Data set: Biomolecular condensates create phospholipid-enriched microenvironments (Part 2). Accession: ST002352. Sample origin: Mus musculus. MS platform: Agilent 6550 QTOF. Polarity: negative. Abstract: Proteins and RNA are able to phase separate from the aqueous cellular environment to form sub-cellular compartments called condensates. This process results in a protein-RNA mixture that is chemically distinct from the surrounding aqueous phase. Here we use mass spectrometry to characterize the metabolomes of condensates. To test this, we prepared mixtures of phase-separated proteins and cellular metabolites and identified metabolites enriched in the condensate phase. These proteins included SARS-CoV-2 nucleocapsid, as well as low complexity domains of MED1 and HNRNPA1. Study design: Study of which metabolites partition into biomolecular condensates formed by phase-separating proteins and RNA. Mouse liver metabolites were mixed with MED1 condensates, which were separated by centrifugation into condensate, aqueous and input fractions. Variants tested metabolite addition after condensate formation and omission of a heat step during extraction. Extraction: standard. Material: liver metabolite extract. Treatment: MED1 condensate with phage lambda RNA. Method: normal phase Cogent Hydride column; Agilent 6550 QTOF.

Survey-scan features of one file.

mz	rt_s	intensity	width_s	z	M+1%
888.934	11	3.4e3	11	-	-
1088.920	17	2.8e3	13	-	-
1038.925	20	1.9e3	13	-	-
838.938	21	2.0e3	17	-	-
1138.918	22	3.0e3	12	-	-
994.937	22	2.9e3	9	-	-
1027.089	22	2.6e3	8	-	-
988.927	25	2.9e3	18	-	-
1027.045	26	3.0e3	9	-	-
1265.979	26	2.8e3	22	-	-
98.955	26	2.7e3	15	-	-
824.980	29	2.8e3	21	-	-
139.003	36	3.1e4	14	-	-
389.077	37	4.5e4	12	-	-
102.020	37	4.3e4	14	-	-
160.025	37	4.1e4	11	-	-
356.009	37	4.0e4	14	-	-
121.030	37	4.0e4	15	-	-
271.051	37	3.8e4	9	-	-
190.015	37	3.7e4	10	-	-
288.007	37	3.6e4	12	-	-
266.030	37	3.5e4	13	-	-
317.528	37	3.3e4	10	-	-
698.009	37	2.6e4	14	-	-
352.006	38	3.3e4	12	-	-
132.031	38	3.0e4	14	-	-
286.998	38	2.8e4	14	-	-
539.942	39	4.0e4	12	-	-
174.041	39	3.7e4	14	-	-
537.636	39	3.2e4	12	-	-
454.005	39	2.6e4	12	-	-
257.036	39	2.6e4	14	-	-
374.010	39	2.4e4	14	-	-
339.009	39	2.4e4	13	-	-
225.003	39	2.4e4	14	-	-
205.011	39	2.2e4	11	-	-
353.001	40	3.2e4	14	-	-
270.991	40	3.2e4	16	-	-
682.027	40	2.6e4	14	-	-
359.000	41	3.6e4	16	-	-
449.001	41	2.8e4	11	-	-
190.998	41	2.3e4	10	-	-
187.072	42	3.5e4	12	-	-
376.992	42	3.2e4	15	-	-
433.011	42	3.0e4	12	-	-
143.072	42	2.2e4	9	-	-
262.998	42	1.9e4	6	-	-
533.016	42	1.7e4	8	-	-
515.059	42	1.7e4	8	-	-
340.041	43	4.4e4	7	-	-
325.311	43	3.5e4	11	-	-
118.928	43	3.1e4	13	-	-
285.002	43	3.1e4	11	-	-
381.374	43	3.0e4	10	-	-
142.995	43	2.9e4	14	-	-
325.045	43	2.7e4	8	-	-
330.002	43	2.4e4	14	-	-
36.965	43	2.3e4	9	-	-
160.937	43	2.2e4	10	-	-
289.002	43	2.2e4	9	-	-
135.971	43	2.1e4	9	-	-
146.043	43	2.0e4	7	-	-
451.010	43	1.8e4	8	-	-
383.008	43	1.7e4	8	-	-
284.012	43	1.7e4	6	-	-
201.113	43	1.7e4	6	-	-
196.986	43	1.6e4	5	-	-
282.039	43	1.5e4	5	-	-
185.155	44	4.4e4	13	-	-
176.999	44	3.5e4	17	-	-
333.032	44	3.4e4	5	-	-
369.005	44	2.9e4	15	-	-
268.995	44	2.8e4	9	-	-
280.990	44	2.5e4	9	-	-
202.998	44	2.5e4	10	-	-
132.954	44	2.3e4	9	-	-
535.544	44	2.2e4	9	-	-
577.592	44	2.0e4	7	-	-
281.998	44	1.8e4	5	-	-
605.623	44	1.8e4	7	-	-
247.000	44	1.7e4	4	-	-
103.004	44	1.7e4	6	-	-
213.186	45	4.3e4	13	-	-
309.000	45	4.1e4	16	-	-
408.998	45	3.5e4	13	-	-
353.342	45	3.2e4	10	-	-
234.996	45	3.2e4	14	-	-
127.002	45	2.7e4	14	-	-
259.921	45	2.4e4	8	-	-
236.921	45	2.4e4	10	-	-
431.007	45	2.1e4	9	-	-
237.000	45	2.0e4	9	-	-
269.212	45	2.0e4	7	-	-
192.912	45	1.9e4	8	-	-
387.007	45	1.9e4	9	-	-
334.018	45	1.8e4	6	-	-
591.607	45	1.8e4	8	-	-
445.010	45	1.7e4	7	-	-
34.968	46	4.4e4	13	-	-
297.280	46	4.4e4	12	-	-
218.079	46	4.2e4	12	-	-
92.996	46	3.4e4	15	-	-
257.925	46	3.0e4	10	-	-
441.003	46	2.9e4	12	-	-
129.056	46	2.6e4	11	-	-
115.076	46	2.5e4	10	-	-
451.451	46	2.5e4	9	-	-
403.007	46	2.2e4	10	-	-
101.002	46	2.2e4	9	-	-
247.940	46	2.0e4	9	-	-
481.014	46	2.0e4	8	-	-
325.004	46	1.8e4	8	-	-
547.015	46	1.7e4	6	-	-
272.000	46	1.7e4	5	-	-
227.165	46	1.6e4	6	-	-
218.006	46	1.5e4	4	-	-
699.021	46	1.5e4	6	-	-
180.990	47	4.6e4	16	-	-
295.890	47	4.6e4	12	-	-
199.171	47	4.5e4	13	-	-
412.825	47	4.5e4	10	-	-
326.991	47	4.5e4	19	-	-
396.865	47	4.3e4	9	-	-
361.997	47	4.2e4	15	-	-
170.991	47	4.0e4	23	-	-
242.988	47	3.9e4	16	-	-
208.935	47	3.9e4	11	-	-
259.002	47	3.8e4	15	-	-
129.092	47	3.8e4	13	-	-
367.002	47	3.4e4	15	-	-
89.025	47	3.4e4	13	-	-
503.008	47	3.4e4	11	-	-
373.010	47	3.2e4	15	-	-
490.802	47	3.1e4	8	-	-
389.012	47	3.1e4	11	-	-
311.295	47	3.0e4	10	-	-
474.842	47	3.0e4	7	-	-
409.405	47	2.9e4	10	-	-
465.467	47	2.9e4	9	-	-
463.187	47	2.8e4	10	-	-
437.436	47	2.8e4	9	-	-
508.048	47	2.8e4	9	-	-
146.988	47	2.8e4	14	-	-
493.499	47	2.8e4	10	-	-
423.008	47	2.7e4	14	-	-
215.067	47	2.7e4	11	-	-
171.103	47	2.6e4	9	-	-
473.013	47	2.5e4	10	-	-
507.514	47	2.5e4	10	-	-
187.999	47	2.4e4	10	-	-
531.016	47	2.3e4	9	-	-
467.010	47	2.3e4	9	-	-
499.013	47	2.2e4	9	-	-
157.088	47	2.2e4	9	-	-
158.106	47	2.2e4	10	-	-
357.006	47	2.1e4	10	-	-
529.015	47	2.1e4	8	-	-
513.016	47	2.1e4	7	-	-
469.008	47	2.0e4	8	-	-
199.134	47	2.0e4	8	-	-
437.009	47	2.0e4	8	-	-
485.009	47	2.0e4	9	-	-
555.015	47	2.0e4	9	-	-
519.015	47	2.0e4	8	-	-
350.914	47	1.9e4	6	-	-
213.150	47	1.9e4	8	-	-
541.007	47	1.9e4	8	-	-
319.002	47	1.9e4	8	-	-
509.011	47	1.9e4	9	-	-
511.011	47	1.9e4	8	-	-
447.014	47	1.9e4	9	-	-
429.012	47	1.9e4	8	-	-
343.053	47	1.9e4	7	-	-
545.017	47	1.9e4	7	-	-
535.012	47	1.9e4	8	-	-
187.097	47	1.8e4	7	-	-
131.945	47	1.8e4	8	-	-
415.008	47	1.8e4	8	-	-
483.014	47	1.8e4	8	-	-
466.016	47	1.8e4	6	-	-
493.014	47	1.8e4	8	-	-
567.014	47	1.7e4	7	-	-
475.013	47	1.7e4	8	-	-
402.010	47	1.7e4	7	-	-
471.010	47	1.7e4	7	-	-
484.014	47	1.7e4	6	-	-
407.012	47	1.7e4	7	-	-
623.018	47	1.7e4	5	-	-
625.021	47	1.7e4	6	-	-
593.019	47	1.7e4	6	-	-
637.023	47	1.7e4	4	-	-
368.008	47	1.7e4	5	-	-
241.010	47	1.7e4	5	-	-
463.011	47	1.7e4	7	-	-
394.013	47	1.6e4	7	-	-
613.020	47	1.6e4	6	-	-
687.020	47	1.5e4	5	-	-
294.983	48	4.6e4	19	-	-
230.989	48	4.5e4	17	-	-
99.009	48	4.3e4	13	-	-
273.073	48	4.3e4	12	-	-
351.048	48	4.2e4	12	-	-
379.252	48	3.9e4	13	-	-
302.997	48	3.4e4	12	-	-
213.977	48	3.2e4	4	-	-
276.932	48	3.1e4	9	-	-
238.980	48	2.9e4	19	-	-
455.010	48	2.6e4	10	-	-
236.106	48	2.6e4	8	-	-
367.358	48	2.6e4	9	-	-
423.420	48	2.5e4	9	-	-
549.561	48	2.5e4	9	-	-
369.060	48	2.5e4	9	-	-
517.014	48	2.4e4	9	-	-
479.484	48	2.4e4	9	-	-
385.004	48	2.4e4	10	-	-
401.009	48	2.3e4	10	-	-
126.905	48	2.2e4	9	-	-
206.998	48	2.2e4	10	-	-
537.016	48	2.1e4	9	-	-
355.005	48	2.0e4	9	-	-
264.999	48	2.0e4	9	-	-
477.009	48	1.9e4	8	-	-
62.988	48	1.9e4	7	-	-
563.576	48	1.9e4	8	-	-
397.005	48	1.9e4	9	-	-
601.021	48	1.9e4	7	-	-
581.011	48	1.9e4	7	-	-
587.017	48	1.9e4	7	-	-
375.006	48	1.9e4	8	-	-
411.011	48	1.8e4	6	-	-
379.007	48	1.8e4	8	-	-
421.008	48	1.8e4	7	-	-
619.021	48	1.8e4	6	-	-
605.018	48	1.8e4	6	-	-
565.018	48	1.8e4	7	-	-
561.019	48	1.8e4	6	-	-
559.015	48	1.8e4	7	-	-
461.014	48	1.8e4	8	-	-
577.020	48	1.7e4	8	-	-
495.015	48	1.7e4	7	-	-
413.011	48	1.7e4	7	-	-
501.016	48	1.7e4	7	-	-
563.019	48	1.7e4	6	-	-
497.014	48	1.7e4	6	-	-
583.017	48	1.7e4	4	-	-
543.018	48	1.7e4	6	-	-
674.034	48	1.7e4	7	-	-
521.015	48	1.6e4	7	-	-
609.021	48	1.6e4	6	-	-
432.013	48	1.6e4	6	-	-
525.015	48	1.6e4	7	-	-
443.012	48	1.6e4	7	-	-
210.932	48	1.6e4	4	-	-
645.022	48	1.6e4	4	-	-
377.069	51	3.2e4	4	-	-
718.213	51	2.9e4	4	-	-
528.222	52	4.2e4	5	-	-
513.165	52	4.0e4	5	-	-
602.273	53	4.4e4	7	-	-
365.073	53	4.1e4	5	-	-
331.191	53	4.1e4	5	-	-
397.077	53	3.9e4	7	-	-
571.254	53	3.6e4	6	-	-
601.264	53	3.4e4	7	-	-
363.221	53	3.1e4	8	-	-
645.304	53	2.8e4	7	-	-
347.186	53	2.8e4	7	-	-
591.339	54	3.4e4	5	-	-
335.189	54	2.9e4	9	-	-
152.988	54	2.8e4	13	-	-
577.323	54	2.7e4	5	-	-
236.097	55	2.5e4	9	-	-
605.354	55	2.4e4	5	-	-
609.328	56	4.1e4	7	-	-
427.179	58	3.1e4	7	-	-
124.988	58	3.0e4	11	-	-
412.115	58	2.9e4	10	-	-
245.987	58	2.8e4	16	-	-
426.132	58	2.4e4	9	-	-
983.000	59	3.1e4	14	-	-
197.049	59	2.5e4	13	-	-
549.011	59	2.3e4	47	-	-
146.988	59	2.2e4	46	-	-
517.010	59	2.2e4	20	-	-
581.015	59	2.1e4	42	-	-
613.019	59	2.0e4	44	-	-
663.020	59	1.9e4	6	1	66
541.008	59	1.9e4	86	-	-
567.007	59	1.8e4	6	-	-
721.025	59	1.7e4	44	-	-
569.016	59	1.7e4	46	-	-
745.025	59	1.7e4	44	-	-
643.019	59	1.7e4	46	-	-
755.025	59	1.7e4	44	-	-
519.014	59	1.7e4	79	-	-
419.007	59	1.7e4	44	-	-
617.013	59	1.7e4	7	-	-
146.966	59	1.6e4	7	-	-
629.019	59	1.6e4	78	-	-
667.023	59	1.6e4	19	-	-
603.016	59	1.6e4	44	-	-
701.022	59	1.6e4	45	-	-
711.022	59	1.6e4	69	-	-
801.028	59	1.5e4	46	-	-
713.023	59	1.5e4	47	-	-
737.023	59	1.5e4	71	-	-
181.017	59	1.5e4	8	-	-
783.028	59	1.5e4	46	-	-
725.023	59	1.5e4	20	-	-
723.024	59	1.4e4	73	-	-
839.033	59	1.4e4	24	-	-
765.028	59	1.4e4	43	-	-
877.035	59	1.4e4	26	-	-
817.030	59	1.4e4	43	-	-
350.011	59	1.3e4	25	-	-
869.032	59	1.3e4	30	-	-
802.035	59	1.3e4	4	-	-
788.031	59	1.3e4	8	-	-
835.034	59	1.2e4	6	-	-
159.920	60	3.8e4	9	-	-
268.993	60	3.8e4	8	-	-
180.990	60	3.3e4	45	-	-
358.998	60	3.2e4	46	-	-
585.207	60	3.1e4	5	-	-
417.006	60	2.9e4	9	-	-
441.003	60	2.6e4	46	-	-
435.000	60	2.6e4	7	-	-
467.005	60	2.5e4	6	-	-
449.012	60	2.4e4	18	-	-
499.011	60	2.4e4	45	-	-
163.914	60	2.3e4	7	-	-
523.009	60	2.3e4	45	-	-
491.003	60	2.3e4	47	-	-
485.000	60	2.3e4	5	-	-
531.014	60	2.2e4	45	-	-
423.009	60	2.2e4	46	-	-
473.009	60	2.2e4	45	-	-
183.034	60	2.1e4	10	-	-
563.016	60	2.1e4	44	-	-
505.011	60	2.1e4	93	-	-
513.015	60	2.0e4	43	-	-
481.013	60	2.0e4	44	-	-
599.011	60	2.0e4	7	-	-
479.008	60	2.0e4	5	-	-
631.018	60	2.0e4	44	1	64
455.010	60	1.9e4	90	-	-
607.020	60	1.9e4	44	-	-
587.016	60	1.9e4	46	-	-
555.014	60	1.9e4	46	-	-
645.021	60	1.9e4	45	-	-
595.019	60	1.9e4	45	-	-
605.015	60	1.9e4	45	-	-
625.020	60	1.8e4	45	-	-
573.012	60	1.8e4	45	-	-
304.996	60	1.8e4	5	-	-
593.018	60	1.8e4	44	-	-
535.009	60	1.8e4	18	-	-
627.020	60	1.8e4	45	-	-
487.012	60	1.8e4	47	-	-
545.016	60	1.8e4	44	-	-
687.020	60	1.8e4	46	-	-
280.985	60	1.8e4	20	-	-
655.018	60	1.8e4	45	-	-
669.023	60	1.8e4	5	-	-
695.023	60	1.7e4	45	-	-
551.015	60	1.7e4	46	-	-
619.019	60	1.7e4	45	-	-
543.016	60	1.7e4	45	-	-
637.019	60	1.7e4	46	-	-
683.022	60	1.7e4	46	-	-
509.008	60	1.7e4	21	-	-
511.013	60	1.7e4	45	-	-
727.025	60	1.7e4	45	-	-
579.016	60	1.7e4	44	-	-
292.991	60	1.7e4	4	-	-
533.015	60	1.7e4	75	-	-
597.017	60	1.7e4	75	-	-
463.013	60	1.7e4	43	-	-
677.024	60	1.6e4	45	-	-
709.026	60	1.6e4	45	-	-
641.018	60	1.6e4	74	-	-
561.015	60	1.6e4	75	-	-
525.017	60	1.6e4	23	-	-
591.014	60	1.6e4	73	-	-
651.022	60	1.6e4	46	-	-
705.022	60	1.6e4	44	-	-
547.015	60	1.6e4	20	-	-
681.020	60	1.6e4	46	-	-
615.018	60	1.6e4	44	-	-
477.005	60	1.6e4	78	-	-
639.022	60	1.6e4	44	-	-
697.024	60	1.6e4	73	-	-
355.003	60	1.6e4	31	-	-
452.999	60	1.6e4	4	-	-
715.026	60	1.6e4	72	-	-
673.020	60	1.6e4	44	-	-
699.021	60	1.6e4	45	-	-
675.026	60	1.6e4	20	-	-
495.014	60	1.6e4	77	-	-
